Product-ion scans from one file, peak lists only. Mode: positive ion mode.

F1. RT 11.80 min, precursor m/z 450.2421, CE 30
60.044 3
86.096 100
87.100 4
110.071 9
130.065 4
132.102 41
133.105 2
159.092 14
173.128 2
245.186 2
294.167 4
351.701 7
352.202 3
365.698 8
366.200 3
416.222 3
430.220 15
430.721 6

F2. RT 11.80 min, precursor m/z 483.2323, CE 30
72.081 29
84.045 4
86.097 100
87.100 5
101.071 2
102.055 3
110.072 23
183.113 7
201.124 9
229.118 7
231.061 3
231.170 5
252.109 3
346.088 7
353.127 2

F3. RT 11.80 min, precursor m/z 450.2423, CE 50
60.044 7
70.065 3
84.044 3
86.096 100
87.100 4
110.071 45
112.087 2
123.055 3
130.065 18
132.081 6
132.102 16
140.082 5
155.093 3
159.092 70
160.095 7
170.060 8
216.102 3
225.171 2
234.135 4
251.150 3
259.130 2
259.163 3
277.141 14
294.167 14
351.702 4
372.215 3
379.257 3
390.225 3

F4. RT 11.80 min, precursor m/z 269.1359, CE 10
80.948 2
123.042 2
139.988 2
140.001 4
158.011 2
181.083 2
202.075 2
204.933 7
217.002 2
222.944 6
227.905 2
227.970 10
227.995 2
228.054 2
229.002 10
229.075 5
239.149 2
245.960 2
246.029 2
246.065 8
246.944 3
247.013 22
247.085 6
251.200 4
252.018 2
264.075 4
264.955 4
269.136 100

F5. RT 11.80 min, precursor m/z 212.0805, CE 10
129.979 1
143.997 1
147.990 2
161.065 1
183.078 3
195.123 1
212.081 100

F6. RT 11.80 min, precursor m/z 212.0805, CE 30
56.965 8
70.065 24
71.049 13
84.960 8
86.097 14
88.953 15
98.060 5
104.031 5
106.963 4
117.039 12
119.002 4
126.044 23
130.046 5
133.017 5
134.096 4
139.052 90
146.041 14
151.028 4
152.059 18
159.049 4
161.065 100
163.028 13
174.072 4
177.044 5
183.078 79
189.044 4
190.067 3
207.054 13

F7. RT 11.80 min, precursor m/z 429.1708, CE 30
103.039 1
327.139 1
429.171 100

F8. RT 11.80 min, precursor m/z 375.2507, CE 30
57.068 1
72.079 2
80.947 3
82.943 1
90.975 1
135.001 1
146.980 1
164.919 1
175.033 3
203.902 1
217.929 1
220.904 2
221.912 1
232.928 2
238.915 1
240.910 1
249.109 2
250.938 2
264.931 1
296.936 1
311.189 1
316.986 1
333.851 1
334.158 1
334.996 1
335.166 2
353.199 1
375.250 100

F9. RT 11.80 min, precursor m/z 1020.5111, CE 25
70.065 11
72.081 5
86.097 6
112.087 7
157.108 4
158.092 10
175.119 100
235.108 13
243.145 9
257.161 6
263.103 19
271.140 7
274.188 5
314.184 6
331.209 5
354.178 8
371.204 6
372.188 4
376.187 26
382.172 4
388.230 6
400.182 4
428.225 18
445.252 79
446.254 8
447.224 10
557.268 4
905.485 7

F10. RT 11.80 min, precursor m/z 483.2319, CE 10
72.081 4
86.097 7
201.123 2
229.118 10
230.122 1
259.092 2
418.206 5
418.707 2
433.195 2
441.297 3
442.302 1
455.178 1
468.731 3
473.723 2
474.216 5
474.716 2
483.231 100

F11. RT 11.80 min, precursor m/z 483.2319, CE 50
55.055 3
70.065 4
72.081 35
83.061 5
84.045 13
86.097 95
87.100 4
88.040 8
93.045 4
101.071 3
102.055 5
110.072 100
111.075 4
155.093 4
167.093 5
183.113 4
185.056 9
201.123 4
203.066 6
221.103 3
231.061 9
249.098 5
252.109 7
266.125 5
267.109 3
335.146 5
346.088 5
363.140 3

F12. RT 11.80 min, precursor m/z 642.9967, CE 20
642.996 93
643.330 100

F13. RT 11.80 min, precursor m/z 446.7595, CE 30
70.065 9
153.102 4
154.086 95
155.090 6
171.113 68
172.097 86
173.100 5
175.034 22
189.124 8
199.108 5
254.148 5
259.146 3
289.169 54
343.696 17
352.701 100
353.203 32
373.730 11
374.222 47
374.724 15
437.754 20
438.255 9
446.756 4

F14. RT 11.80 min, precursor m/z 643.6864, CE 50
60.044 7
70.065 50
84.044 21
84.081 32
86.096 63
96.044 8
98.060 9
115.087 4
120.081 6
126.055 27
129.102 100
131.118 18
138.055 24
144.066 27
154.086 7
175.034 12
175.119 5
186.087 5
199.108 8
200.139 5
208.097 5
226.155 14
227.103 13
242.150 7
255.145 11
272.172 6
298.139 7
299.172 10

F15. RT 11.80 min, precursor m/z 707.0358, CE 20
129.099 1
481.276 3
516.247 1
613.340 1
701.029 3
701.366 4
701.701 2
707.035 100

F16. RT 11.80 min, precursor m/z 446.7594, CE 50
70.065 5
82.065 3
110.060 4
126.091 4
136.076 4
144.102 3
153.102 9
154.086 100
155.089 6
171.113 17
172.097 17
175.034 5
196.145 4
197.129 4
423.270 2
424.254 4

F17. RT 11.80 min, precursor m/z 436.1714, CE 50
55.055 5
56.050 9
57.070 5
70.065 7
72.081 38
84.045 100
84.081 5
85.029 5
86.097 79
88.039 23
102.055 50
130.050 8
149.023 40
214.050 6
240.066 5
270.040 18
272.056 9
295.108 11
296.092 8
313.118 6
314.103 6
323.102 7
324.086 7
339.098 5
341.113 20
342.097 5
357.072 5
410.134 5

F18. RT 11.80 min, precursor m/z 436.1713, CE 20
57.070 2
71.086 4
86.097 61
87.100 3
88.039 4
102.055 2
132.102 2
133.061 1
149.023 13
167.034 6
306.103 2
313.111 1
315.108 2
322.116 5
369.653 3
370.145 2
371.123 2
378.658 17
379.159 5
380.131 16
414.158 3
418.652 2
427.166 8
427.660 6
428.161 2
436.171 100

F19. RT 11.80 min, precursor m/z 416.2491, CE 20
80.948 6
89.060 43
103.039 77
110.071 6
120.080 7
131.070 13
133.086 83
147.065 21
159.091 6
163.096 9
175.034 16
175.096 12
177.112 48
191.091 23
207.122 9
221.138 8
235.117 23
279.144 7
283.174 6
297.154 7
339.201 12
349.018 10
367.196 9
371.228 9
385.207 100
386.210 12
394.154 6
416.249 54

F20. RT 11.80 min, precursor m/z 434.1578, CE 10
86.095 2
288.921 1
392.816 3
410.826 2
434.158 100

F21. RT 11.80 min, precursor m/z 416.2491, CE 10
133.086 1
178.230 1
235.117 1
349.020 1
367.196 1
371.228 1
375.854 1
376.143 3
385.207 21
386.210 2
394.153 2
416.249 100

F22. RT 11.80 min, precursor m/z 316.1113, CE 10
232.928 3
234.007 5
250.939 2
252.018 68
253.021 4
270.028 84
271.032 6
274.950 5
275.034 28
276.038 2
288.039 3
292.927 3
292.961 3
293.044 17
293.898 5
294.048 2
310.937 2
316.111 100

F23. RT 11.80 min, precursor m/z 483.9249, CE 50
60.044 6
70.064 7
74.060 3
84.044 3
86.096 100
87.099 5
110.071 24
112.086 4
122.071 3
130.065 16
132.080 5
132.101 17
157.108 3
159.091 59
160.094 5
166.061 2
167.092 4
170.060 6
195.087 4
239.114 8
277.141 3
287.172 3
309.185 3
378.188 3
395.215 8

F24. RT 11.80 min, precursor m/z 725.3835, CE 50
60.044 6
70.064 18
74.059 6
84.044 4
86.096 59
110.071 51
112.086 12
122.071 6
130.064 27
131.081 5
132.080 10
157.108 7
159.091 100
160.094 8
166.061 6
167.092 9
170.059 11
173.128 18
195.087 11
216.102 4
222.087 4
225.171 5
239.113 19
277.140 6
296.150 5
324.146 4
378.188 8
395.215 16

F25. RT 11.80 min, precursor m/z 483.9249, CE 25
60.044 2
86.096 100
87.099 4
132.101 62
133.105 4
159.091 3
239.114 2
245.186 5
416.222 3
480.743 8
481.245 4

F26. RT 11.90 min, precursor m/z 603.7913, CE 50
70.065 11
72.081 27
84.044 17
86.096 21
88.039 25
102.055 12
112.087 4
115.086 4
116.071 6
120.081 100
121.084 6
129.102 11
141.066 7
142.097 4
158.092 12
169.061 17
172.071 4
173.092 4
175.119 15
198.087 3
201.087 4
233.165 4
235.108 7
238.082 5
243.145 7
255.109 4
284.088 9
445.252 4

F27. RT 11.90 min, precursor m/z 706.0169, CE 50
60.043 5
70.064 15
72.079 14
83.059 6
86.095 9
93.044 5
95.059 3
101.070 3
110.070 100
111.073 4
112.086 3
115.085 4
120.080 3
127.085 4
129.065 5
129.101 2
131.080 7
142.085 3
152.081 4
155.080 10
159.075 6
179.092 2
187.107 7
200.102 3
216.097 7
225.097 4
254.149 4
334.150 3

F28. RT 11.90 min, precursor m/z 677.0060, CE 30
72.078 5
86.094 7
110.069 100
138.064 5
187.105 29
225.096 18
237.133 10
265.128 5
334.149 18
352.160 48
353.163 7
439.193 11
492.219 6
599.637 39
599.971 35
600.305 19
600.638 5
605.640 79
605.974 66
606.308 36
606.643 11
632.995 5
638.663 5
638.997 5
671.002 12
671.336 14
671.669 8
677.005 36

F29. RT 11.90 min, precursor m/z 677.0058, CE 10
677.005 99
677.339 100

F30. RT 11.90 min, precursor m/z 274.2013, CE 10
60.080 1
85.028 1
210.950 2
214.917 1
215.128 3
228.961 1
232.928 3
233.967 1
233.983 1
250.939 1
252.018 2
270.029 1
274.201 100

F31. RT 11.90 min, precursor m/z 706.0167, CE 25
110.070 16
187.106 8
225.097 3
334.150 5
352.160 25
353.164 4
439.193 6
492.220 4
510.230 3
628.648 8
628.982 7
629.315 4
634.651 41
634.985 39
635.319 24
635.653 7
667.674 6
668.008 6
668.343 4
671.002 3
671.336 3
694.338 3
694.673 3
700.013 10
700.346 13
700.680 9
701.014 3
706.016 100

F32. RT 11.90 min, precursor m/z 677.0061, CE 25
110.069 12
187.105 6
225.096 2
237.133 2
334.149 4
352.160 18
353.163 3
439.192 5
492.219 3
599.636 8
599.971 7
600.304 3
605.640 43
605.974 37
606.308 20
606.642 7
638.663 6
638.997 6
639.332 3
641.991 3
642.326 3
665.328 3
665.662 2
671.002 11
671.335 12
671.669 8
672.002 4
677.005 100

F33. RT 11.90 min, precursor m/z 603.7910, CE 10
175.119 1
445.251 1
544.240 1
562.250 1
574.294 1
594.786 2
595.287 1
603.791 100

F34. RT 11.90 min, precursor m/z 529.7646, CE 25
60.043 56
86.095 34
88.038 8
106.049 100
110.070 12
129.101 5
157.060 35
175.070 22
187.107 8
193.081 60
194.084 4
201.122 4
334.150 4
352.161 19
439.193 6
471.737 3
471.897 5
485.925 4
503.504 3
520.759 22
521.010 23
521.260 16
521.511 6
525.262 13
525.512 15
525.763 8
526.026 6
526.275 11

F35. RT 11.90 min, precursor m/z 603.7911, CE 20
102.055 5
120.081 37
169.061 8
175.119 21
187.071 8
261.159 6
284.088 26
302.098 41
331.209 9
388.230 17
403.161 40
404.165 6
421.172 24
431.156 68
432.159 12
433.208 6
445.252 100
446.254 16
449.167 23
516.245 19
534.256 17
544.240 50
545.243 13
562.251 38
563.254 9
574.294 82
575.297 19
603.790 48

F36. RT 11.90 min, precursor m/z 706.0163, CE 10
706.016 95
706.350 100

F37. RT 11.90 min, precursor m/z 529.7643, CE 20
60.043 47
86.095 20
88.038 7
106.049 100
107.052 3
110.071 2
157.060 24
175.070 23
187.107 4
193.081 75
194.084 4
201.123 4
352.161 9
355.166 2
503.504 2
520.759 42
521.009 44
521.260 29
521.511 12
525.262 19
525.512 18
525.763 10
526.017 2
526.273 3

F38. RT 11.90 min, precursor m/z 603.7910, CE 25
86.096 13
88.039 12
102.055 11
120.081 100
169.061 13
175.119 15
233.165 10
235.108 8
261.160 12
263.103 9
284.088 42
302.098 50
320.124 10
388.230 13
403.161 55
404.165 9
421.172 26
431.156 58
432.159 10
445.252 84
446.254 13
449.167 19
516.245 12
534.256 14
544.240 25
562.250 14
574.294 69
575.297 15

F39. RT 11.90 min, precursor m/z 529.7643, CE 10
60.043 6
106.049 43
175.070 4
193.081 30
194.085 1
306.165 3
355.166 5
503.503 6
503.754 6
504.004 4
520.759 31
521.010 34
521.260 21
521.510 9
521.760 2
525.261 20
525.512 23
525.763 14
526.014 6
529.764 100

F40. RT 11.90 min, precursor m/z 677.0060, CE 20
352.160 3
439.193 1
510.230 1
605.640 7
605.974 6
606.308 3
606.642 1
638.664 2
638.997 2
639.331 1
671.002 3
671.335 3
671.668 2
672.000 1
677.005 100

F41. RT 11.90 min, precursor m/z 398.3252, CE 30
83.085 1
100.111 26
101.115 1
117.138 3
128.070 1
182.153 1
209.164 10
210.148 9
211.152 1
213.177 1
226.191 1
227.175 14
228.159 1
228.178 1
267.722 1
276.728 18
277.229 5
277.731 1
285.241 1
326.280 1
340.259 4
340.761 1
343.307 9
344.310 2
389.320 5
389.822 2
398.325 100

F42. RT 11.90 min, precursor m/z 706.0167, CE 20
110.069 1
187.105 1
352.160 4
353.163 1
439.192 1
492.219 1
510.229 1
634.651 7
634.985 7
635.319 4
635.653 1
667.674 2
668.008 2
668.344 1
700.013 3
700.346 3
700.679 2
701.012 1
706.016 100

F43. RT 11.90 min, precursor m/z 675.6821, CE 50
56.050 29
70.065 100
74.024 58
75.027 25
83.061 13
84.045 75
84.081 91
86.097 47
101.071 16
102.055 47
110.072 60
129.103 79
130.050 12
149.027 19
157.098 12
166.054 68
167.082 16
183.150 34
195.077 21
211.144 10
213.087 93
239.151 18
240.135 17
251.151 18
259.075 10
267.109 19
277.085 17
380.193 14

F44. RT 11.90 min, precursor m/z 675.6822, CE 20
74.024 4
75.027 3
102.055 4
166.053 100
167.057 5
259.075 4
277.085 30
295.096 31
406.128 5
463.149 5
481.160 11
620.667 4
621.001 5
624.359 4
654.683 4
658.870 3
659.364 6
659.864 4
663.675 4
664.006 8
664.339 7
667.875 12
668.377 8
669.679 20
670.011 32
670.344 24
670.677 12
675.682 43

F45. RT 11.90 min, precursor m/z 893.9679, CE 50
56.050 5
70.066 17
72.081 50
74.061 11
84.045 43
84.081 100
86.097 11
101.071 10
102.055 25
112.087 8
115.087 11
129.066 10
129.103 75
138.128 7
173.092 6
183.113 18
195.113 8
197.104 5
200.140 5
205.098 9
229.119 8
240.098 6
240.135 8
241.130 17
255.109 8
373.183 6
379.201 9
740.368 7

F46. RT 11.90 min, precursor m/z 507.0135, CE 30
56.050 29
70.065 44
74.024 27
75.027 18
84.045 52
84.081 13
86.097 43
101.071 7
102.055 100
115.087 9
129.102 22
149.027 12
166.053 83
183.149 15
187.072 16
195.077 6
211.144 8
213.087 34
239.150 6
240.134 9
241.082 6
259.075 8
277.086 23
296.142 7
314.153 11
366.214 7
381.140 10
417.162 6

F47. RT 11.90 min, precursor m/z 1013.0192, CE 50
56.050 11
70.066 90
83.061 21
84.045 36
84.081 91
86.097 43
101.071 18
102.055 19
110.072 100
128.082 13
129.103 92
157.098 12
166.054 21
183.150 37
187.072 10
195.077 12
211.145 12
213.087 42
222.124 11
239.114 14
239.151 22
240.135 22
249.099 11
251.151 27
267.109 29
268.166 10
362.183 17
380.193 18

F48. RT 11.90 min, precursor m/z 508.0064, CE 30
60.042 38
72.079 12
80.946 2
86.094 100
87.098 5
88.037 13
106.048 99
110.069 46
175.032 13
187.106 19
219.133 11
225.097 8
237.133 5
334.150 10
352.161 30
353.163 6
421.182 3
439.193 9
485.811 2
492.219 5
500.244 3
503.111 5

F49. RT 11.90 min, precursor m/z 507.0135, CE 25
56.050 25
70.065 16
74.024 18
75.027 14
84.045 31
86.097 18
102.055 83
115.087 6
129.102 7
149.027 9
166.053 100
167.057 5
183.149 7
187.072 16
213.087 18
241.082 4
259.075 8
270.109 5
277.086 27
295.096 7
296.142 4
298.103 6
314.153 8
316.114 5
366.214 6
381.141 6
445.139 6
472.262 4

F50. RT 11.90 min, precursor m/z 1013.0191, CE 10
691.295 1
1004.506 3
1005.007 3
1005.011 1
1005.506 2
1013.019 100

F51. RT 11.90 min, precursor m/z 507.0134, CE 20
56.050 16
74.024 9
75.027 8
84.045 10
86.097 5
102.055 46
149.027 5
166.053 100
167.057 5
187.072 8
213.087 7
259.075 5
277.085 24
295.096 9
316.114 5
445.139 5
482.008 5
482.257 7
482.507 5
486.511 6
486.759 13
487.010 10
487.260 6
491.014 7
491.265 8
498.008 5
498.258 6
502.761 4

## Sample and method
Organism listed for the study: Homo sapiens
Data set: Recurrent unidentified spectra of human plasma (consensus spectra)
